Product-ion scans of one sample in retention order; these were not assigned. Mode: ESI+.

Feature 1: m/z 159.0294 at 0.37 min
ProductMz: 83.053; 85.030; 101.061; 103.026; 108.960; 111.875; 113.072; 121.038; 137.054; 142.069; 149.030; 159.030
INTENSITY: 708; 783; 999; 194; 253; 298; 142; 708; 343; 216; 216; 984

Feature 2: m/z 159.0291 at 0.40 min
ProductMz: 83.053; 85.012; 86.995; 101.060; 102.063; 103.995; 112.074; 115.975; 159.028
INTENSITY: 999; 223; 114; 820; 65; 125; 212; 130; 348

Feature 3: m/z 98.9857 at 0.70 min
ProductMz: 79.523; 80.976; 98.984
INTENSITY: 47; 148; 999

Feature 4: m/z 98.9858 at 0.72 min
ProductMz: 80.975; 83.085; 98.985
INTENSITY: 166; 33; 999

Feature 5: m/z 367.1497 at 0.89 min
ProductMz: 83.088; 86.101; 91.059; 103.040; 104.106; 105.071; 115.059; 117.052; 120.081; 130.051; 130.067; 131.073; 137.047; 138.052; 142.066; 143.072; 144.080; 146.057; 156.079; 165.039; 166.026; 168.080; 170.065; 172.954; 179.049; 182.013; 182.064; 184.079; 185.081; 188.067; 205.936; 230.080; 266.895; 296.083; 332.124; 349.913
INTENSITY: 137; 114; 89; 76; 84; 93; 105; 82; 251; 105; 118; 82; 999; 107; 135; 99; 158; 105; 93; 103; 80; 89; 135; 150; 95; 103; 122; 242; 95; 145; 86; 207; 80; 110; 91; 99

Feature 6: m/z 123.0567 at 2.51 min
ProductMz: 78.035; 80.051; 123.059
INTENSITY: 249; 999; 785

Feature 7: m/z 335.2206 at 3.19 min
ProductMz: 79.057; 81.071; 82.079; 83.086; 91.054; 95.086; 97.105; 105.068; 117.070; 126.099; 129.069; 131.088; 133.067; 141.071; 143.086; 145.066; 148.106; 152.145; 155.044; 156.094; 166.078; 171.115; 173.128; 179.079; 184.122; 185.006; 195.099; 197.137; 205.124; 219.971; 224.167; 271.168; 284.202; 321.244; 333.218; 335.220
INTENSITY: 157; 132; 67; 47; 94; 75; 77; 110; 112; 87; 57; 50; 104; 70; 47; 95; 47; 42; 49; 52; 72; 49; 44; 85; 42; 57; 50; 70; 70; 64; 50; 77; 45; 59; 47; 999

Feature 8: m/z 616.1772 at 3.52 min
ProductMz: 317.212; 468.106; 482.121; 483.125; 484.135; 496.155; 497.143; 498.150; 499.155; 500.159; 555.169; 556.163; 557.164; 558.165; 559.180; 616.176
INTENSITY: 72; 40; 60; 118; 58; 81; 355; 999; 330; 46; 57; 31; 518; 168; 36; 424

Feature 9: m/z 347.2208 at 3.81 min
ProductMz: 79.056; 81.070; 83.050; 84.082; 85.031; 90.016; 94.061; 95.087; 97.067; 98.980; 107.969; 117.078; 118.996; 119.089; 120.081; 121.016; 121.072; 131.087; 133.073; 136.060; 141.066; 144.978; 146.960; 151.979; 155.067; 156.021; 159.115; 171.017; 172.011; 173.135; 187.876; 196.921; 231.172; 250.912; 345.209; 347.220
INTENSITY: 90; 210; 90; 97; 100; 135; 87; 219; 97; 116; 110; 97; 106; 239; 87; 110; 129; 158; 113; 106; 106; 87; 139; 116; 97; 119; 103; 87; 103; 100; 87; 113; 126; 106; 116; 999

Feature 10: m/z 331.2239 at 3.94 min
ProductMz: 77.038; 79.057; 81.072; 83.075; 88.954; 91.054; 93.071; 95.087; 116.987; 119.085; 120.094; 123.986; 127.900; 130.078; 131.983; 133.067; 134.996; 148.960; 149.006; 151.048; 151.096; 151.996; 153.995; 166.087; 186.007; 193.999; 211.040; 220.893; 224.064; 227.202; 228.907; 235.042; 250.054; 251.067; 260.879; 331.223
INTENSITY: 105; 157; 277; 84; 94; 246; 97; 94; 131; 201; 92; 89; 99; 102; 97; 102; 105; 115; 86; 94; 120; 86; 162; 92; 84; 86; 84; 97; 89; 89; 110; 154; 102; 105; 112; 999

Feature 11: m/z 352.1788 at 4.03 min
ProductMz: 102.971; 116.987; 118.986; 128.987; 131.001; 132.996; 134.996; 136.990; 140.987; 143.002; 146.997; 149.013; 151.010; 152.980; 153.024; 155.002; 157.018; 159.006; 161.012; 163.030; 165.032; 167.001; 169.036; 170.996; 174.993; 181.053; 185.013; 187.007; 189.011; 191.004; 195.066; 199.003; 199.024; 203.025; 209.085; 329.163
INTENSITY: 232; 271; 260; 221; 710; 549; 439; 171; 581; 278; 200; 849; 246; 171; 182; 264; 999; 178; 225; 243; 253; 200; 196; 171; 785; 278; 542; 264; 253; 185; 218; 489; 264; 285; 214; 193

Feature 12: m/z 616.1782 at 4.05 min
ProductMz: 184.072; 468.095; 482.124; 483.124; 484.130; 485.135; 495.146; 496.149; 497.142; 498.150; 499.151; 500.150; 555.164; 557.164; 558.168; 559.166; 616.178
INTENSITY: 78; 48; 49; 135; 84; 42; 45; 85; 436; 999; 388; 41; 34; 882; 334; 33; 629

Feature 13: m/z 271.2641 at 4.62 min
ProductMz: 83.088; 87.040; 89.059; 93.077; 99.085; 132.059; 133.972; 137.046; 163.148; 167.063; 167.141; 172.086; 182.911; 188.955; 189.979; 201.185; 211.059; 246.087; 256.263; 271.264
INTENSITY: 96; 96; 185; 185; 116; 113; 82; 99; 92; 58; 65; 65; 106; 86; 113; 157; 75; 209; 86; 999

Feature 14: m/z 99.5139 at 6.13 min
ProductMz: 85.503; 88.006; 88.506; 94.494; 94.511; 97.011
INTENSITY: 192; 160; 86; 120; 74; 999

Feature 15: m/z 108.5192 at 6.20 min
ProductMz: 74.940; 88.008; 93.010; 97.011; 98.009; 102.958; 106.018; 107.017
INTENSITY: 110; 185; 106; 704; 582; 240; 999; 150

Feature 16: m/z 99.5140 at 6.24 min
ProductMz: 74.941; 88.007; 88.125; 89.005; 90.947; 93.954; 97.010
INTENSITY: 221; 289; 184; 226; 205; 89; 999

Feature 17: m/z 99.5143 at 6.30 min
ProductMz: 76.989; 90.951; 92.947; 97.011
INTENSITY: 150; 135; 154; 999

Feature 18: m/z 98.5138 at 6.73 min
ProductMz: 86.007; 87.006; 88.942; 88.952; 90.949; 95.025; 96.011; 97.013
INTENSITY: 221; 287; 174; 191; 568; 174; 999; 209

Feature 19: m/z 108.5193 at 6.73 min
ProductMz: 84.006; 87.006; 87.044; 96.012; 97.009; 105.015
INTENSITY: 232; 999; 54; 277; 174; 183

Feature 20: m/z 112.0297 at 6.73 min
ProductMz: 75.048; 78.019; 80.015; 84.017; 88.025; 88.951; 89.948; 90.948; 91.002; 93.021; 96.046; 96.981; 97.011; 97.048; 98.009; 98.951; 99.947; 102.959; 104.952; 106.016; 106.089; 106.874; 106.966; 107.015; 108.015; 108.960
INTENSITY: 94; 83; 166; 99; 67; 130; 79; 999; 103; 604; 58; 90; 247; 85; 839; 56; 63; 54; 67; 487; 47; 81; 148; 496; 150; 658

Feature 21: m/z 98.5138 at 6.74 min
ProductMz: 87.006; 87.107; 88.952; 89.952; 90.951; 96.010
INTENSITY: 546; 115; 118; 94; 271; 999

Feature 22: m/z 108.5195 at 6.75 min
ProductMz: 78.000; 87.005; 90.948; 93.960; 95.012; 96.011; 97.010; 99.950; 101.951; 106.017
INTENSITY: 85; 999; 122; 78; 135; 593; 129; 105; 61; 135

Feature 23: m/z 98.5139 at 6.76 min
ProductMz: 74.997; 84.006; 87.007; 90.948; 95.014; 96.011; 97.012
INTENSITY: 102; 179; 718; 258; 197; 999; 84

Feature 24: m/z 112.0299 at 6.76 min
ProductMz: 78.923; 84.017; 86.020; 87.018; 88.007; 88.954; 89.025; 90.950; 93.023; 94.025; 97.010; 98.008; 98.951; 99.011; 100.946; 101.946; 102.957; 104.945; 106.017; 106.963; 107.015; 107.966; 108.960; 109.020
INTENSITY: 49; 175; 86; 93; 172; 469; 40; 999; 511; 84; 615; 365; 53; 73; 150; 60; 75; 57; 555; 124; 466; 95; 323; 40

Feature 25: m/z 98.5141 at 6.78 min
ProductMz: 82.065; 84.004; 87.007; 88.958; 89.951; 90.951; 95.013; 96.011
INTENSITY: 47; 95; 340; 70; 95; 215; 74; 999

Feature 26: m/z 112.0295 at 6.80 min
ProductMz: 75.047; 77.015; 80.012; 82.979; 84.018; 86.020; 88.004; 88.955; 89.003; 89.953; 90.950; 92.950; 92.988; 93.024; 97.011; 98.008; 98.951; 100.946; 102.962; 104.951; 106.015; 106.963; 107.014; 108.959
INTENSITY: 57; 56; 53; 39; 45; 113; 34; 314; 54; 75; 999; 31; 109; 218; 319; 78; 42; 90; 37; 34; 190; 221; 141; 573

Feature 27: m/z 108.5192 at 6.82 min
ProductMz: 75.998; 84.017; 85.005; 86.009; 87.006; 89.965; 90.947; 95.013; 96.011; 97.016; 98.027; 99.948; 105.015; 106.011; 106.962
INTENSITY: 41; 45; 45; 152; 657; 45; 71; 154; 999; 42; 43; 92; 91; 54; 92

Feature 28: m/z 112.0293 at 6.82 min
ProductMz: 74.938; 74.984; 84.018; 88.009; 88.955; 90.949; 92.949; 93.022; 97.013; 98.011; 100.946; 101.942; 106.016; 106.965; 107.012; 108.959; 109.019
INTENSITY: 62; 68; 164; 74; 273; 999; 62; 400; 361; 222; 158; 66; 273; 62; 215; 568; 100

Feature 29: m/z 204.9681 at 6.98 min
ProductMz: 74.954; 84.079; 85.028; 85.945; 90.950; 91.958; 100.944; 107.962; 107.981; 108.959; 110.976; 113.965; 116.967; 117.935; 119.965; 125.961; 128.940; 128.987; 131.976; 133.977; 134.972; 136.951; 137.989; 149.017; 151.977; 156.948; 162.963; 162.989; 165.916; 171.867; 185.991; 188.924; 190.888
INTENSITY: 136; 177; 86; 76; 691; 111; 187; 116; 202; 449; 187; 999; 116; 187; 177; 182; 141; 177; 484; 126; 55; 161; 161; 298; 172; 156; 172; 116; 126; 197; 151; 106; 166

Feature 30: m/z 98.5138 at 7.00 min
ProductMz: 78.000; 84.005; 85.004; 86.010; 87.006; 87.049; 88.954; 90.949; 91.948; 93.011; 93.957; 95.015; 96.011
INTENSITY: 62; 101; 39; 74; 999; 39; 64; 412; 37; 68; 32; 57; 742

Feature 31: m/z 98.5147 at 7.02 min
ProductMz: 78.001; 84.006; 85.002; 87.006; 90.950; 91.950; 95.014; 96.012; 97.010
INTENSITY: 32; 45; 31; 999; 550; 54; 31; 957; 93

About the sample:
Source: Mus musculus
Instrument: maXis
Sample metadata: material: heart tissue; health: chronic Trypanosoma cruzi infection (Chagas disease)
Data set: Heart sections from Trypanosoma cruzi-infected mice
